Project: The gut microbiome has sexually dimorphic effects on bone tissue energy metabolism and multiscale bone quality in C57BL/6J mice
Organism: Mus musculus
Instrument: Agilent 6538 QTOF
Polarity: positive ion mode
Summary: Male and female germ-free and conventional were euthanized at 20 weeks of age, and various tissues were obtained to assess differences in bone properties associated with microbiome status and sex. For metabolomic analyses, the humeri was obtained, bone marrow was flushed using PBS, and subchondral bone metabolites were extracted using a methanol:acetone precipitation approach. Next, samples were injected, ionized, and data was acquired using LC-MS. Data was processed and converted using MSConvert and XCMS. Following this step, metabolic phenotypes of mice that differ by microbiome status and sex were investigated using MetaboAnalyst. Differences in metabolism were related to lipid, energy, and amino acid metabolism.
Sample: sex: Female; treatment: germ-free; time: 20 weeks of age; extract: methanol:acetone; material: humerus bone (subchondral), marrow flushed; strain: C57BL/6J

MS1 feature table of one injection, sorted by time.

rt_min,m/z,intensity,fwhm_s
7.34,655.340,4.3e3,11
7.34,110.005,3.8e3,95
7.34,445.226,3.1e3,8
7.34,133.964,2.5e3,60
7.36,167.152,3.3e3,53
7.36,438.245,3.0e3,7
7.36,108.957,2.7e3,25
7.39,305.154,2.2e3,63
7.41,111.940,7.6e3,23
7.41,142.974,5.6e3,123
7.43,130.092,4.7e3,10
7.43,149.935,3.4e3,101
7.45,117.957,2.7e3,29
7.48,115.960,7.0e3,67
7.50,125.984,4.0e3,95
7.50,166.128,3.6e3,10
7.50,677.352,3.5e3,14
7.50,136.057,2.1e3,12
7.52,677.361,3.3e3,11
7.52,102.088,2.5e3,72
7.55,678.357,8.4e3,8
7.55,452.920,5.5e3,8
7.55,178.884,3.9e3,64
7.55,139.117,3.8e3,12
7.55,114.088,2.0e3,12
7.55,111.088,2.0e3,12
7.55,168.111,1.6e3,11
7.57,134.093,3.3e3,57
7.59,111.073,4.7e3,44
7.59,212.140,3.4e3,90
7.59,131.959,2.3e3,15
7.59,232.886,1.8e3,23
7.61,156.074,9.1e3,59
7.61,147.108,4.3e3,60
7.64,197.891,2.7e3,101
7.66,204.884,6.1e3,65
7.66,141.953,5.3e3,23
7.66,220.854,3.6e3,23
7.66,699.369,2.4e3,10
7.66,116.102,1.6e3,15
7.68,126.961,7.3e3,16
7.68,191.072,3.1e3,65
7.68,116.970,2.6e3,52
7.68,122.903,2.0e3,15
7.68,222.854,1.9e3,11
7.68,295.188,1.6e3,14
7.70,109.073,9.7e3,56
7.70,120.968,7.8e3,12
7.70,700.372,5.9e3,11
7.70,113.939,3.6e3,18
7.70,153.064,2.8e3,22
7.73,467.596,9.4e3,7
7.73,100.939,1.8e3,8
7.73,110.115,1.6e3,16
7.75,143.995,5.8e3,84
7.75,162.916,4.7e3,117
7.75,474.911,4.7e3,8
7.75,468.265,3.4e3,7
7.75,125.960,2.0e3,29
7.77,130.084,9.1e3,50
7.77,185.058,3.4e3,33
7.77,134.896,1.6e3,11
7.79,114.914,5.5e3,87
7.79,170.087,4.1e3,41
7.79,131.959,2.0e3,11
7.82,318.871,2.0e3,38
7.84,124.183,1.7e3,10
7.84,124.210,1.5e3,12
7.86,241.125,5.8e3,61
7.86,246.857,2.2e3,19
7.89,230.884,9.6e3,129
7.89,100.928,3.4e3,63
7.89,121.086,2.6e3,61
7.91,489.251,7.7e3,7
7.91,722.383,6.3e3,8
7.91,476.595,4.1e3,5
7.91,481.917,3.3e3,5
7.91,130.998,2.3e3,12
7.93,217.103,5.6e3,90
7.93,115.960,5.5e3,23
7.93,120.933,4.4e3,29
7.93,126.101,3.0e3,31
7.93,101.990,2.1e3,402
7.93,254.965,1.7e3,14
7.95,140.915,3.3e3,97
7.95,168.111,2.4e3,27
7.98,232.886,1.9e3,19
8.02,238.997,6.2e3,27
8.02,141.957,5.1e3,11
8.02,245.013,2.7e3,25
8.02,223.030,1.9e3,15
8.02,160.947,1.8e3,12
8.04,132.075,2.2e3,12
8.04,116.970,2.0e3,45
8.07,231.905,4.9e3,116
8.07,113.935,4.2e3,37
8.07,220.875,1.8e3,8
8.09,503.922,9.1e3,8
8.09,744.393,4.5e3,8
8.09,496.594,2.9e3,7
